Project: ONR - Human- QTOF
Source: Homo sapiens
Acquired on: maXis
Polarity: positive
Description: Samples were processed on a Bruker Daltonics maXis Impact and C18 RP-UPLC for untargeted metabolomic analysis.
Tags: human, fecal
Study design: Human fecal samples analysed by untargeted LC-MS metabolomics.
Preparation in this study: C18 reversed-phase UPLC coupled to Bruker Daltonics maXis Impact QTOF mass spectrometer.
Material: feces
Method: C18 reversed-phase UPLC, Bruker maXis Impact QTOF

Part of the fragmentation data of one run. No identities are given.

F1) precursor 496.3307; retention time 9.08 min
158.9634 / 5
226.9501 / 5
494.5706 / 16
496.3287 / 100

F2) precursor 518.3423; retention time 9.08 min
123.0805 / 4
184.8863 / 7
237.1069 / 5
299.0631 / 4
515.3510 / 4
515.3972 / 20
516.3981 / 9
518.3411 / 100

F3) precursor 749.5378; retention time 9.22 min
184.0728 / 100
185.0789 / 6
186.0794 / 5
226.9551 / 4
466.2997 / 5
747.5090 / 4
747.5972 / 6
749.5363 / 64

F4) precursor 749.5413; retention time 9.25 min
184.0727 / 100
185.0765 / 8
195.0022 / 5
216.9206 / 6
466.3040 / 5
746.5992 / 10
747.4792 / 7
747.5242 / 7
747.6158 / 6
749.5396 / 53

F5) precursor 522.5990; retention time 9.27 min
184.0771 / 3
463.3071 / 5
481.2491 / 8
522.5983 / 100

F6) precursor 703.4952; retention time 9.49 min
184.0739 / 18
313.2729 / 10
700.4837 / 9
701.4230 / 12
703.4964 / 100

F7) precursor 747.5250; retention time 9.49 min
184.0733 / 100
185.0757 / 6
747.5198 / 38

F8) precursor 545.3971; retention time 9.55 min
184.8817 / 6
215.1491 / 6
283.2073 / 9
284.1699 / 5
298.3481 / 10
405.3351 / 5
543.3909 / 6
543.4408 / 9
545.3978 / 100

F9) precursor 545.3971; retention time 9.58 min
184.8893 / 22
191.0642 / 9
215.1428 / 11
226.8777 / 12
298.3517 / 17
543.4153 / 14
545.3959 / 100

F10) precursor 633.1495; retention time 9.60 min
223.0670 / 2
225.0626 / 2
227.0380 / 1
241.1007 / 1
285.0085 / 2
286.0118 / 2
287.0016 / 2
311.2893 / 3
326.1745 / 2
355.0721 / 4
356.0733 / 2
357.0661 / 4
358.0663 / 3
631.4502 / 2
633.1493 / 100

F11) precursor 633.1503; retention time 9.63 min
225.0598 / 4
285.0066 / 3
299.0612 / 3
301.0534 / 3
311.3026 / 2
355.0720 / 2
356.0744 / 4
357.0691 / 4
629.6089 / 3
630.6375 / 3
631.4294 / 2
633.1489 / 100

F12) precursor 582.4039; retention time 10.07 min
107.9648 / 5
184.8878 / 11
197.0747 / 5
255.2278 / 5
282.2727 / 5
558.0192 / 15
579.6615 / 12
580.6606 / 6
582.4041 / 100

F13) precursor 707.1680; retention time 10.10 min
167.0557 / 1
223.0655 / 3
225.0614 / 1
242.8471 / 1
263.1280 / 1
299.0640 / 2
300.0683 / 2
301.0613 / 1
313.2781 / 1
314.2758 / 2
355.0697 / 3
356.0728 / 2
357.0649 / 4
358.0599 / 1
359.0268 / 3
360.0254 / 1
361.0366 / 2
371.1018 / 1
372.1033 / 3
430.3203 / 1
431.0923 / 1
563.5040 / 2
703.4781 / 1
704.6323 / 1
705.4958 / 2
707.1695 / 100

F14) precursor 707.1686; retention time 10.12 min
209.0766 / 2
284.8211 / 2
287.0099 / 2
298.0856 / 1
301.0650 / 2
313.2734 / 2
355.0736 / 2
356.0753 / 2
357.0666 / 5
359.0356 / 2
361.0216 / 2
415.2942 / 1
431.0847 / 2
503.4121 / 2
563.4898 / 2
564.4957 / 2
705.5074 / 2
707.1680 / 100

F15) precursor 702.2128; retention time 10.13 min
73.0466 / 24
123.0430 / 17
167.0547 / 21
207.0347 / 20
221.1151 / 11
223.0595 / 46
225.0451 / 21
281.0500 / 20
285.0097 / 39
286.0120 / 11
298.0816 / 13
299.0624 / 58
339.2849 / 16
341.0216 / 20
355.0702 / 100
356.0712 / 41
357.0701 / 30
358.0727 / 13
359.0264 / 71
360.0222 / 17
361.0271 / 13
371.1047 / 21
373.0797 / 13
429.0855 / 32
430.0883 / 15
445.1246 / 15
563.5042 / 33
699.4681 / 12

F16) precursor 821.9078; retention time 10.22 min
165.0948 / 2
167.1069 / 2
173.1528 / 2
284.8096 / 2
818.5972 / 2
821.9060 / 100

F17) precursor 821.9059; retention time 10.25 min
81.0289 / 2
123.0430 / 2
173.1556 / 2
175.1306 / 2
184.0754 / 2
284.8148 / 2
297.1293 / 2
342.7741 / 2
346.7935 / 2
819.0399 / 2
820.0424 / 2
821.9073 / 100

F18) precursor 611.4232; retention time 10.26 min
123.0395 / 15
132.9874 / 6
184.8875 / 6
242.8445 / 5
249.1461 / 8
265.1066 / 7
267.1188 / 7
282.2774 / 6
283.2635 / 18
353.1577 / 7
608.3958 / 5
611.4233 / 100

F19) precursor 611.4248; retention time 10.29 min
123.0402 / 5
137.0948 / 5
163.0737 / 8
216.9229 / 4
254.1084 / 5
283.2615 / 15
367.2096 / 4
609.3757 / 6
611.4225 / 100

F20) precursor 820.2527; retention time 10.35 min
115.1094 / 31
137.0575 / 29
173.1537 / 29
184.0707 / 100
185.1337 / 30
223.0905 / 30
239.1193 / 27
344.7723 / 36
816.5637 / 59
817.0793 / 46
817.5446 / 30
818.5535 / 27

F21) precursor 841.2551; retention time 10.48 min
137.0559 / 5
185.1324 / 4
821.5781 / 8
821.8981 / 5
839.2635 / 6
841.2532 / 100

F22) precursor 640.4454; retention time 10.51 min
80.9484 / 14
137.0546 / 6
184.8877 / 8
255.1207 / 5
283.2621 / 21
284.8144 / 5
311.2943 / 11
383.2077 / 5
636.9423 / 6
637.3655 / 6
638.6108 / 10
640.4479 / 100

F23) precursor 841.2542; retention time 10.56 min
137.0571 / 6
269.1404 / 4
271.1155 / 5
821.5811 / 13
821.9104 / 8
822.2459 / 10
822.9124 / 4
841.2545 / 100

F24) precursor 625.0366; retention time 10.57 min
477.9894 / 5
540.0063 / 12
622.0286 / 100
623.0319 / 18

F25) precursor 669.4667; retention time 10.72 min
181.0855 / 6
209.0789 / 7
221.0780 / 8
237.1088 / 7
267.1253 / 8
283.2617 / 6
284.8118 / 9
285.8180 / 5
311.2943 / 13
381.1432 / 5
666.6298 / 8
667.3975 / 11
669.4640 / 100

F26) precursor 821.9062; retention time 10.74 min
115.1095 / 1
117.0896 / 1
123.0394 / 1
173.1541 / 2
175.1331 / 1
181.0790 / 1
231.1956 / 1
243.1750 / 1
311.2122 / 1
365.1567 / 1
820.1538 / 1
821.9077 / 100

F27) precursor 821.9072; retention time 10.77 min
115.1099 / 1
117.0921 / 1
173.1526 / 2
181.0822 / 2
197.0783 / 1
231.1925 / 1
265.0461 / 1
430.3017 / 1
485.3417 / 1
785.6797 / 1
818.2243 / 1
821.9068 / 100

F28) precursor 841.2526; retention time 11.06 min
107.9675 / 4
117.0904 / 3
173.1516 / 3
209.0770 / 3
253.1068 / 3
281.1032 / 3
806.0052 / 3
821.5697 / 9
821.9076 / 14
822.2408 / 10
822.5771 / 4
839.5438 / 3
839.6454 / 2
841.2547 / 100

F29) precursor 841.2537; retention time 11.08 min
115.1126 / 3
173.1510 / 2
197.0782 / 4
251.1214 / 2
408.2891 / 2
821.5703 / 7
821.9122 / 10
822.2422 / 7
822.5715 / 3
822.9182 / 2
841.2538 / 100

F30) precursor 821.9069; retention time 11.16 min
115.1133 / 1
123.0421 / 1
173.1530 / 2
185.1335 / 1
197.0770 / 1
214.1556 / 1
307.1489 / 1
818.5463 / 1
819.4359 / 1
819.5471 / 1
821.9070 / 100
